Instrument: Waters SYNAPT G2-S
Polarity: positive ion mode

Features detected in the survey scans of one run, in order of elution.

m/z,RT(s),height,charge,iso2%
311.162,157,5.0e2,-,-
164.107,157,4.9e2,-,-
313.166,157,4.2e2,-,-
122.027,157,4.1e2,-,-
410.180,158,3.6e3,-,-
174.091,158,2.0e3,-,-
186.091,158,1.8e3,-,-
130.050,158,1.7e3,-,-
308.160,158,1.3e3,-,-
144.081,158,8.9e2,-,-
232.098,158,7.4e2,-,-
229.121,158,7.1e2,-,-
327.122,158,5.4e2,-,-
265.142,158,5.3e2,-,-
439.290,158,5.2e2,-,-
261.148,158,5.1e2,-,-
254.140,158,4.7e2,-,-
292.157,158,4.6e2,-,-
139.076,158,4.2e2,-,-
221.081,158,4.0e2,-,-
188.071,159,5.1e3,-,-
371.130,159,4.5e3,-,-
173.117,159,4.0e3,-,-
160.075,159,3.9e3,-,-
146.060,159,2.0e3,-,-
532.643,159,2.0e3,-,-
118.065,159,1.9e3,-,-
130.065,159,1.7e3,-,-
644.181,159,1.5e3,1,-
617.233,159,1.4e3,-,-
253.143,159,1.4e3,-,-
798.965,159,1.3e3,-,-
235.133,159,1.3e3,-,-
413.179,159,9.0e2,-,-
250.084,159,8.9e2,-,-
533.311,159,7.4e2,-,-
188.107,159,7.4e2,-,-
251.126,159,6.6e2,-,-
297.168,159,6.5e2,-,-
173.081,159,6.4e2,-,-
259.134,159,4.5e2,-,-
145.089,159,4.3e2,-,-
190.122,160,7.3e3,-,-
264.121,160,4.5e3,-,-
123.117,160,4.4e3,1,-
244.154,160,4.4e3,-,-
266.136,160,4.2e3,-,-
167.107,160,3.7e3,1,-
169.122,160,3.4e3,-,-
221.128,160,3.0e3,1,-
151.112,160,2.4e3,-,-
196.133,160,2.0e3,-,-
451.122,160,1.2e3,-,-
261.122,160,9.3e2,-,-
283.129,160,7.9e2,-,-
280.094,160,7.4e2,-,-
275.091,160,6.0e2,-,-
251.128,160,5.2e2,-,-
130.086,160,4.6e2,-,-
447.091,161,2.2e3,-,-
175.148,161,1.7e3,-,-
383.166,161,1.7e3,-,-
186.112,161,8.7e2,-,-
279.159,161,5.9e2,-,-
649.133,161,5.5e2,-,-
445.075,162,8.2e3,-,-
173.132,162,3.4e3,-,-
153.091,162,2.7e3,-,-
380.133,162,2.4e3,-,-
191.143,162,1.4e3,-,-
204.102,162,1.2e3,-,-
283.202,162,1.1e3,-,-
295.152,162,9.1e2,-,-
273.166,162,7.4e2,-,-
143.086,162,6.0e2,-,-
287.146,163,2.4e3,-,-
234.148,163,1.7e3,-,-
316.212,163,1.6e3,-,-
259.096,163,1.1e3,-,-
353.218,163,9.0e2,-,-
165.055,163,7.6e2,-,-
229.142,163,4.5e2,-,-
239.163,163,4.1e2,-,-
203.143,163,3.9e2,-,-
269.136,164,4.5e3,-,-
249.123,164,4.2e3,-,-
268.137,164,2.8e3,-,-
161.107,164,2.7e3,-,-
225.123,164,2.3e3,-,-
179.118,164,1.9e3,-,-
198.112,164,1.3e3,-,-
282.133,164,9.4e2,-,-
165.127,164,7.4e2,-,-
241.144,164,5.4e2,-,-
211.132,164,5.0e2,-,-
261.037,164,4.5e2,-,-
251.139,164,4.3e2,-,-
291.120,164,4.0e2,-,-
346.222,165,6.6e3,1,-
148.078,165,2.2e3,-,-
484.090,165,2.2e3,-,-
186.091,165,2.0e3,-,-
180.102,165,9.3e2,-,-
246.044,166,3.6e3,-,-
385.147,166,3.0e3,-,-
190.086,166,2.1e3,-,-
169.122,166,2.0e3,-,-
118.065,166,1.7e3,-,-
397.219,166,1.2e3,-,-
387.160,166,1.0e3,-,-
193.085,166,9.8e2,-,-
103.054,166,9.7e2,-,-
344.011,166,7.9e2,-,-
362.171,166,7.4e2,-,-
202.054,166,6.4e2,-,-
100.075,166,4.7e2,-,-
372.184,166,4.6e2,-,-
501.171,168,7.0e3,1,-
285.148,168,5.0e3,-,-
107.049,168,4.5e3,-,-
159.080,168,2.7e3,-,-
147.080,168,2.3e3,-,-
174.058,168,2.3e3,-,-
517.145,168,2.1e3,-,-
287.091,168,1.8e3,-,-
303.159,168,1.6e3,-,-
479.190,168,1.6e3,-,-
463.122,168,1.5e3,-,-
173.096,168,1.1e3,-,-
120.996,168,1.1e3,-,-
153.054,168,7.5e2,-,-
117.996,168,6.1e2,-,-
145.064,168,5.4e2,-,-
301.119,168,5.3e2,-,-
374.181,168,5.3e2,-,-
277.142,168,4.6e2,-,-
164.037,168,4.1e2,-,-
254.102,168,4.0e2,-,-
175.148,169,4.3e3,1,-
239.127,169,1.0e3,-,-
119.085,169,9.7e2,-,-
236.166,169,8.9e2,-,-
231.112,169,7.5e2,-,-
176.071,169,6.5e2,-,-
236.092,169,6.3e2,-,-
425.158,169,5.0e2,-,-
127.980,169,4.0e2,-,-
263.138,169,3.8e2,-,-
279.120,169,3.8e2,-,-
285.076,170,3.5e3,-,-
189.127,170,2.9e3,-,-
237.148,170,2.5e3,1,-
457.203,170,2.3e3,-,-
423.163,170,2.2e3,-,-
383.170,170,1.5e3,-,-
212.128,170,1.1e3,-,-
177.127,170,9.4e2,-,-
210.111,170,6.4e2,-,-
418.207,170,4.2e2,-,-
371.168,171,1.9e3,1,-
191.107,171,1.4e3,-,-
279.169,171,1.2e3,-,-
331.171,171,8.5e2,-,-
413.178,171,4.4e2,-,-
268.154,172,3.5e3,-,-
250.143,172,3.3e3,-,-
463.085,172,2.2e3,-,-
133.101,172,2.1e3,-,-
151.112,172,2.0e3,-,-
331.126,172,1.8e3,-,-
205.133,172,1.5e3,-,-
175.112,172,1.4e3,-,-
193.122,172,1.2e3,-,-
287.054,172,1.2e3,-,-
290.136,172,1.1e3,-,-
294.180,172,8.4e2,-,-
429.208,172,7.6e2,-,-
295.187,172,7.0e2,-,-
353.196,172,5.5e2,-,-
313.162,172,4.8e2,-,-
297.182,172,4.1e2,-,-
491.117,173,7.6e3,1,-
275.091,173,4.8e3,-,-
235.108,173,4.2e3,-,-
242.138,173,3.8e3,-,-
277.118,173,3.8e3,-,-
233.128,173,3.6e3,-,-
149.059,173,3.6e3,1,-
134.096,173,2.8e3,-,-
315.085,173,2.1e3,-,-
191.118,173,1.9e3,-,-
121.065,173,1.6e3,-,-
473.104,173,1.5e3,-,-
192.102,173,1.3e3,-,-
287.145,173,1.2e3,-,-
257.081,173,9.5e2,-,-
249.148,173,8.8e2,-,-
148.113,173,8.2e2,-,-
181.049,173,6.4e2,-,-
196.134,173,5.0e2,-,-
